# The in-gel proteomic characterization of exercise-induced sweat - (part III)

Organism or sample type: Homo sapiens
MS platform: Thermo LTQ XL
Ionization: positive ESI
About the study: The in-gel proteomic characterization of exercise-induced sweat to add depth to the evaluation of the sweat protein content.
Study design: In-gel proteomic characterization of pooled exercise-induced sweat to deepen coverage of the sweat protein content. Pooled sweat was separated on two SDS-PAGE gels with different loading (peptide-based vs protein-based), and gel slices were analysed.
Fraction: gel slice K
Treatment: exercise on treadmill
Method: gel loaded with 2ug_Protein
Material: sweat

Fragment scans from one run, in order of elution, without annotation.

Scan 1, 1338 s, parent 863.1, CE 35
strong (>30%): 473.3 474.4 619.3 747.7 827.5 844.4 845.4
medium (5-30%): 602.3 748.6 853.1

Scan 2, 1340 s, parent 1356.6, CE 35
strong (>30%): 1265.7 1338.7 1339.8
medium (5-30%): 473.3 981.4 999.5 1092.7 1095.4 1096.4 1113.5

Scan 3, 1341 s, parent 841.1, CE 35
strong (>30%): 567.3 575.4 695.4 823.5 824.6
medium (5-30%): 504.4 677.4 713.4 747.8 822.3

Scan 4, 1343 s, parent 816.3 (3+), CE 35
strong (>30%): 679.9 723.9 772.6
medium (5-30%): 514.4 756.1 835.2 857.7 870.7 901.0 936.8

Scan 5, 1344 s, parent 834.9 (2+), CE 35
strong (>30%): 756.1
medium (5-30%): 747.2 1098.6
weak (<5%): 504.4 683.1 817.3 1094.6 1099.6 1165.7 1394.7

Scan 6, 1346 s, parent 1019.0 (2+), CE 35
strong (>30%): 756.2 1001.6 1098.6 1510.8 1511.8
medium (5-30%): 509.3 791.8 906.3 946.3 1099.6

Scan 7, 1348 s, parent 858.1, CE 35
strong (>30%): 791.8 839.6 840.5
medium (5-30%): 756.1 765.9 782.6 791.2 792.6 793.5 837.1

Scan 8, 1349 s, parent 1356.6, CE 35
strong (>30%): 1338.7 1339.8
medium (5-30%): 473.4 999.4 1021.5 1092.6 1095.6 1113.5 1265.8 1321.7

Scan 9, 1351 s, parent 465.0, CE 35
strong (>30%): 445.1
medium (5-30%): 447.1 448.1
weak (<5%): 428.0 446.4

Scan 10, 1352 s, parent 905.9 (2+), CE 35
strong (>30%): 756.1 888.1 1098.6
medium (5-30%): 747.1 791.4 835.2 841.5 870.9 888.9 1510.8

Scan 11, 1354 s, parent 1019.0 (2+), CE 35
strong (>30%): 1510.8
medium (5-30%): 438.2 756.0 791.4 906.0 946.0 1000.5 1001.3 1098.6 1492.9

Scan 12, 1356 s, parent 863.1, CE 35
strong (>30%): 747.4 844.7 845.7
medium (5-30%): 473.2 474.4 601.2 619.3 652.2 748.4 827.5

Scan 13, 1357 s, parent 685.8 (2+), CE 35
strong (>30%): 553.9 677.0 762.5 763.4 764.0 842.9 875.5 913.8 1035.5 1106.6

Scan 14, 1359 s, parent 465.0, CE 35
strong (>30%): 445.0
medium (5-30%): 447.0 448.0
weak (<5%): 428.0

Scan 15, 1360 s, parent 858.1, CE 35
strong (>30%): 791.6 792.3 837.1 837.8 839.6 840.5
medium (5-30%): 647.3 778.9 815.3 841.5

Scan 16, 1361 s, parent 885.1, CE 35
strong (>30%): 513.4
medium (5-30%): 465.2 756.2 769.5 770.5 861.6 862.3 864.7 866.4 867.5

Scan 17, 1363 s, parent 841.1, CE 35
strong (>30%): 567.5 575.5 695.4 823.5
medium (5-30%): 496.3 713.4 805.6 806.6 822.3 824.4

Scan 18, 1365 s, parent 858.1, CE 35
strong (>30%): 791.7 837.3 839.5 840.5
medium (5-30%): 707.8 779.1 793.7 813.7 821.6 841.4

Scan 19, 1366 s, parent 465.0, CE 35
strong (>30%): 445.1
medium (5-30%): 447.0 448.1
weak (<5%): 428.1

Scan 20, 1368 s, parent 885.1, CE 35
strong (>30%): 513.4
medium (5-30%): 464.1 465.2 674.2 769.4 770.3 861.9 866.7 867.6 868.7

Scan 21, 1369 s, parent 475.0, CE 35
strong (>30%): 458.0
medium (5-30%): 266.1 295.9 298.0 430.0 457.2
weak (<5%): 264.0 297.0 439.1 456.3

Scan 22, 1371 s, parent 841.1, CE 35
strong (>30%): 567.3 575.4 695.4 805.5 822.6 823.5 824.5
medium (5-30%): 504.4 677.5 713.4

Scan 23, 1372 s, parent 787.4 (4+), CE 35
strong (>30%): 513.4 874.5 879.2 1054.8
medium (5-30%): 684.9 694.1 898.2 927.5 950.9 974.4

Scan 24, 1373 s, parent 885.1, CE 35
strong (>30%): 513.4
medium (5-30%): 445.1 465.1 769.4 770.3 840.5 864.8 866.3 867.4 868.5

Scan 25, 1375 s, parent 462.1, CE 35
strong (>30%): 445.1
medium (5-30%): 178.0 427.3 428.2 444.1
weak (<5%): 251.4 386.1 389.2 426.5 452.0

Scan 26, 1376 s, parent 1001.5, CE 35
strong (>30%): 903.2 982.6 983.6 984.6
medium (5-30%): 439.2 513.4 581.2 595.4 638.5 801.7

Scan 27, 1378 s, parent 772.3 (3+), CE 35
strong (>30%): 679.9
medium (5-30%): 755.9 756.6 791.8 835.2 870.5 871.1 906.3 1019.0 1019.7

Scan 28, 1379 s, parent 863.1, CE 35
strong (>30%): 747.7 844.5 845.5
medium (5-30%): 602.2 619.1 748.5 798.5 801.0 827.5 846.6

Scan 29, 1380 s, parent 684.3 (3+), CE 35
strong (>30%): 755.9 763.0 835.2 906.0 913.1
medium (5-30%): 509.3 665.5 666.4 842.1 870.5

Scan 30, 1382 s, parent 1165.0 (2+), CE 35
strong (>30%): 1026.3
medium (5-30%): 1017.3 1112.6 1147.6 1510.8 1511.8 1524.9 1525.9
weak (<5%): 805.5 819.4

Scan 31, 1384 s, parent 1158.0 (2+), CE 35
strong (>30%): 1019.1 1019.7 1510.8
medium (5-30%): 805.4 1010.1 1010.8 1098.7 1139.9 1511.9 1668.9

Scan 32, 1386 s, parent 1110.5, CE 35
strong (>30%): 513.3
weak (<5%): 495.4 496.4 628.6 1092.6 1093.7

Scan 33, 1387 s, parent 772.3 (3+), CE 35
strong (>30%): 679.9
medium (5-30%): 756.0 756.6 791.7 835.2 870.6 906.3 1019.3
weak (<5%): 647.4 673.9

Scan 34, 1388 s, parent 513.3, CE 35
strong (>30%): 175.1 268.2 311.3 339.2 453.3 495.4 496.4
medium (5-30%): 326.4 356.2 479.4

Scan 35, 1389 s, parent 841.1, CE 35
strong (>30%): 695.4 747.9 822.2 823.4
medium (5-30%): 567.4 575.3 713.4 793.6 805.5 824.5

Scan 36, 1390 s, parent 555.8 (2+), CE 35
strong (>30%): 483.2 513.4 598.2 628.5
medium (5-30%): 246.2 354.2 443.3 547.0 814.6 865.4

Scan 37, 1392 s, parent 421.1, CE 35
strong (>30%): 210.0 404.0
medium (5-30%): 403.1
weak (<5%): 178.1

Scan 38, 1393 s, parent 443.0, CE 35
strong (>30%): 200.0 266.0 426.1
medium (5-30%): 156.1 232.0 265.0 323.0 336.1 425.2
weak (<5%): 234.1

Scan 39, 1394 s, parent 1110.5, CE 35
strong (>30%): 513.4
weak (<5%): 453.3 495.4 496.4 628.5 1092.5 1093.7

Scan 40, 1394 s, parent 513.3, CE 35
strong (>30%): 175.1 268.1 311.2 339.2 453.3 495.5 496.4
medium (5-30%): 155.1 356.2 479.4

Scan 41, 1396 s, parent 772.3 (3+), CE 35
strong (>30%): 679.9
medium (5-30%): 756.2 791.7 835.0 835.6 870.8 906.3 1019.4
weak (<5%): 673.9 805.4

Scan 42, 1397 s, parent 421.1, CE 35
strong (>30%): 210.0
medium (5-30%): 403.2 404.0
weak (<5%): 124.0 178.0 386.0

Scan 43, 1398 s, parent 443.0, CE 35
strong (>30%): 200.0 266.0 426.0
medium (5-30%): 156.0 232.0 265.0 323.1 336.1
weak (<5%): 178.1 234.0

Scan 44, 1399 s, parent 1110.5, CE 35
strong (>30%): 513.4
weak (<5%): 495.4 496.5 628.5 1092.7 1093.6

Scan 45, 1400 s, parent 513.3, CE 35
strong (>30%): 175.2 268.1 311.2 339.3 453.3 495.4 496.4
medium (5-30%): 338.5 356.3 479.4

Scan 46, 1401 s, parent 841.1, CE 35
strong (>30%): 680.0 747.7 772.7 773.4 823.5
medium (5-30%): 695.5 748.5 756.5 822.5 824.6

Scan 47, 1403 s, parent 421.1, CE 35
strong (>30%): 210.1
medium (5-30%): 403.2 404.0
weak (<5%): 178.1 386.1

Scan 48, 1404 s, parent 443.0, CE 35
strong (>30%): 200.0 266.0 426.1
medium (5-30%): 156.0 232.1 265.0 323.0 336.2 425.3
weak (<5%): 234.0

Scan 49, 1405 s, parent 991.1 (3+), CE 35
strong (>30%): 840.3 894.2 1158.1 1158.7 1259.9 1341.0
medium (5-30%): 747.5 772.5 972.7 1259.2

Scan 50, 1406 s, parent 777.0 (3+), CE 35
strong (>30%): 684.6
medium (5-30%): 756.0 763.0 763.6 835.2 842.2 870.8 877.7 913.3 1026.4

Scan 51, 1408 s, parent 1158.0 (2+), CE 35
strong (>30%): 513.4 514.5 1019.1 1019.7 1139.8 1510.9
medium (5-30%): 1010.7 1098.7 1140.8 1511.9

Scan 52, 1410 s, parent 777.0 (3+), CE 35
strong (>30%): 684.5
medium (5-30%): 755.8 763.0 842.0 877.6 913.3 1026.3
weak (<5%): 678.6 763.7 835.2

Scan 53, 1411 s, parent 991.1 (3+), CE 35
strong (>30%): 840.1 894.2 1158.4 1259.9
medium (5-30%): 772.6 972.7 973.6 1157.8 1259.2 1340.6

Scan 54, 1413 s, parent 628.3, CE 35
strong (>30%): 513.4
weak (<5%): 416.4 609.3 610.4 611.4

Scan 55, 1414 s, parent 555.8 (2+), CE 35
strong (>30%): 483.2 513.4 628.5
medium (5-30%): 246.2 443.2 537.2 538.2 547.0 598.1 865.5

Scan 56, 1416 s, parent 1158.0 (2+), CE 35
strong (>30%): 1019.3 1510.8
medium (5-30%): 513.4 514.5 805.5 1010.3 1098.7 1139.8 1140.7 1511.9

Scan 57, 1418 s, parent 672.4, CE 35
strong (>30%): 255.1 628.4 654.5
medium (5-30%): 270.2 272.1 472.5 593.5 637.5 642.5 655.5

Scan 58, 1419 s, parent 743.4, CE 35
strong (>30%): 699.5 725.6
medium (5-30%): 255.3 272.2 320.2 337.1 436.2 454.3 713.6 726.7

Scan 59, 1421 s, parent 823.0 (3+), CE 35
strong (>30%): 730.6
medium (5-30%): 724.7 805.5 867.7 911.0 911.7 946.8 982.3 1095.4
weak (<5%): 832.2

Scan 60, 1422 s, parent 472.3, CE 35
strong (>30%): 255.1 272.2
medium (5-30%): 140.1 158.1 175.1 212.1 442.3 454.3 455.3
weak (<5%): 280.3

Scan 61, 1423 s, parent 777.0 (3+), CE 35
strong (>30%): 684.4 712.7 758.6 759.5
medium (5-30%): 475.2 668.0 678.6 685.1 732.8 744.4

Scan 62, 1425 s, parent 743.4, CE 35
strong (>30%): 699.5 725.5
medium (5-30%): 255.1 272.2 320.3 337.1 436.2 454.3 713.7 726.5

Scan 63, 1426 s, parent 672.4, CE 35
strong (>30%): 255.1 628.5
medium (5-30%): 270.2 272.2 472.4 593.5 637.5 642.5 654.5 655.5

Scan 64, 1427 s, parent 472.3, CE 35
strong (>30%): 255.2 272.2
medium (5-30%): 140.1 158.1 175.1 212.1 254.3 442.5 454.3 455.3

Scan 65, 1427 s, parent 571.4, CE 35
strong (>30%): 255.1 272.1 553.4
medium (5-30%): 212.1 254.3 354.4 368.4 385.3 541.5 554.4

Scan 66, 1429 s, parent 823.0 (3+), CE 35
strong (>30%): 730.6
medium (5-30%): 724.6 762.5 805.4 867.7 911.2 946.7 982.3 1095.4
weak (<5%): 832.2

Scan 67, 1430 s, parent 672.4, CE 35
strong (>30%): 255.2 628.5 654.5
medium (5-30%): 270.1 272.2 472.4 593.4 637.5 642.6 655.5

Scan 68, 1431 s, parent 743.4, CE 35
strong (>30%): 699.5 725.5
medium (5-30%): 255.2 272.2 320.2 337.2 436.2 454.3 713.6 726.6

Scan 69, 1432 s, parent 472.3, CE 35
strong (>30%): 255.1 272.2
medium (5-30%): 140.1 158.0 175.1 212.2 280.2 442.4 454.3 455.3

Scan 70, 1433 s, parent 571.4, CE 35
strong (>30%): 255.1 553.4
medium (5-30%): 212.1 272.2 354.3 368.3 385.4 535.3 541.6 554.5

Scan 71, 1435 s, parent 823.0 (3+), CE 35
strong (>30%): 730.6
medium (5-30%): 779.2 805.5 867.9 911.0 911.6 946.6 982.3 1095.1 1095.7

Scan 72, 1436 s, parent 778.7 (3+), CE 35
strong (>30%): 686.3
medium (5-30%): 685.2 765.7 801.2 844.7 880.2 915.8 1028.8
weak (<5%): 647.4 680.5

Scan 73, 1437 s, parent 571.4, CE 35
strong (>30%): 255.1 553.4
medium (5-30%): 212.2 272.1 354.3 368.2 385.3 535.3 541.5 554.4

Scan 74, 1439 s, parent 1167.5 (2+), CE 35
strong (>30%): 1028.8 1529.8
medium (5-30%): 805.5 1019.9 1117.6 1530.8 1601.0
weak (<5%): 915.8 1149.6 1687.9

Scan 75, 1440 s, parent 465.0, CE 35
strong (>30%): 445.1 447.0
medium (5-30%): 448.0
weak (<5%): 428.2 456.0

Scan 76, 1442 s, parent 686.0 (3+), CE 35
strong (>30%): 546.9 637.5 667.4 765.5
medium (5-30%): 298.2 459.4 539.3 668.3 677.0 915.7

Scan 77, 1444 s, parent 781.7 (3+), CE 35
strong (>30%): 689.3
medium (5-30%): 770.0 770.6 805.6 849.0 884.7 920.2 1033.3
weak (<5%): 683.4 849.6

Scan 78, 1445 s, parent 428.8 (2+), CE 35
strong (>30%): 419.9 672.5
medium (5-30%): 341.1 385.3 410.1 472.5 571.5 743.6
weak (<5%): 367.1 725.5

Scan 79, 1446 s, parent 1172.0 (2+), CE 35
strong (>30%): 1033.3
medium (5-30%): 833.4 1024.1 1024.8 1098.8 1510.8 1511.9 1538.9 1539.9
weak (<5%): 1126.7

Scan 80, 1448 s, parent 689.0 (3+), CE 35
strong (>30%): 756.1 756.7 770.0 770.7 835.4 906.0 906.7
medium (5-30%): 849.3 870.5 920.1

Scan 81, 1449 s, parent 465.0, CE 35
strong (>30%): 445.1 447.0
medium (5-30%): 448.0
weak (<5%): 255.9 375.9 428.3 456.0

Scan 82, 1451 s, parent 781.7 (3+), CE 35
strong (>30%): 689.3
medium (5-30%): 756.2 770.2 835.0 849.2 870.8 884.8 906.3 1033.6
weak (<5%): 683.3

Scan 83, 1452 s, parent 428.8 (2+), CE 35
strong (>30%): 419.9 672.5
medium (5-30%): 341.1 385.3 392.1 410.2 411.1 472.5 571.5 743.5

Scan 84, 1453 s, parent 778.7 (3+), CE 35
strong (>30%): 685.7 686.3 765.6
medium (5-30%): 680.3 764.1 805.4 844.7 880.2 915.4 1028.8

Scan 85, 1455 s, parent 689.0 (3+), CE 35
strong (>30%): 748.4 756.2 770.0 849.2 870.7 906.0 906.6 920.3 1111.5
medium (5-30%): 835.0

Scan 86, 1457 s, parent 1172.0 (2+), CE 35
strong (>30%): 1033.3
medium (5-30%): 1024.4 1130.7 1131.6 1132.3 1154.5 1510.9 1511.8 1538.7 1539.8

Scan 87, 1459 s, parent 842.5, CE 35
strong (>30%): 436.2 798.7 824.7
medium (5-30%): 454.3 535.4 553.5 772.4 773.0 812.7 825.6

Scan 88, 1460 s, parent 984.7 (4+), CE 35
strong (>30%): 908.0 948.5 1142.6
medium (5-30%): 838.5 857.2 878.9 1049.9 1179.3 1210.3 1264.3

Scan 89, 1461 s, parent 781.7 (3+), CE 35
strong (>30%): 689.3
medium (5-30%): 683.3 756.2 770.2 849.3 870.7 884.7 1033.3
weak (<5%): 834.9 906.3

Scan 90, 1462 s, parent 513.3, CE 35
strong (>30%): 311.2 339.2 495.4 496.4
medium (5-30%): 175.1 268.1 356.3 453.4 478.5 479.3

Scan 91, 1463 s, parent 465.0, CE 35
strong (>30%): 445.1 447.0
medium (5-30%): 448.1
weak (<5%): 256.0 350.0 428.2 429.1 442.9 455.4 456.3

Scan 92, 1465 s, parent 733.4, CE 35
strong (>30%): 244.1 262.1 377.2 716.5
medium (5-30%): 245.1 357.3 359.2 462.3 490.1 715.6

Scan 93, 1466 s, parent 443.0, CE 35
strong (>30%): 200.0 265.0 266.0 426.1
medium (5-30%): 156.0 232.0 323.1 336.1 425.3
weak (<5%): 234.1

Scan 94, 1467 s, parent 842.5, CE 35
strong (>30%): 436.2 798.6 824.7
medium (5-30%): 272.2 454.2 535.3 553.4 571.5 812.7 825.7

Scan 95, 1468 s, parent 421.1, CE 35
strong (>30%): 210.0
medium (5-30%): 403.3 404.1
weak (<5%): 178.1 402.4 412.4

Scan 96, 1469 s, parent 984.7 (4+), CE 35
strong (>30%): 907.9 948.5 1142.6
medium (5-30%): 838.5 857.2 944.4 1141.9 1179.2 1210.2 1264.3

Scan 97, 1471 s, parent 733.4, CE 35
strong (>30%): 244.2 262.1 377.1 716.5
medium (5-30%): 245.1 357.3 359.1 462.2 490.2 715.7

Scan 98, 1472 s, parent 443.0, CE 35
strong (>30%): 200.0 266.1 426.1
medium (5-30%): 156.0 232.1 265.0 323.1 336.2 425.3
weak (<5%): 234.1

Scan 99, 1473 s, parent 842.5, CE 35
strong (>30%): 436.1 798.6 824.5
medium (5-30%): 255.3 272.1 454.3 535.3 553.3 812.7 825.6

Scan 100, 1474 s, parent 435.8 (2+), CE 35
strong (>30%): 743.5
medium (5-30%): 426.9 672.5 744.6
weak (<5%): 427.5 472.4 571.5 673.6 725.6 771.6
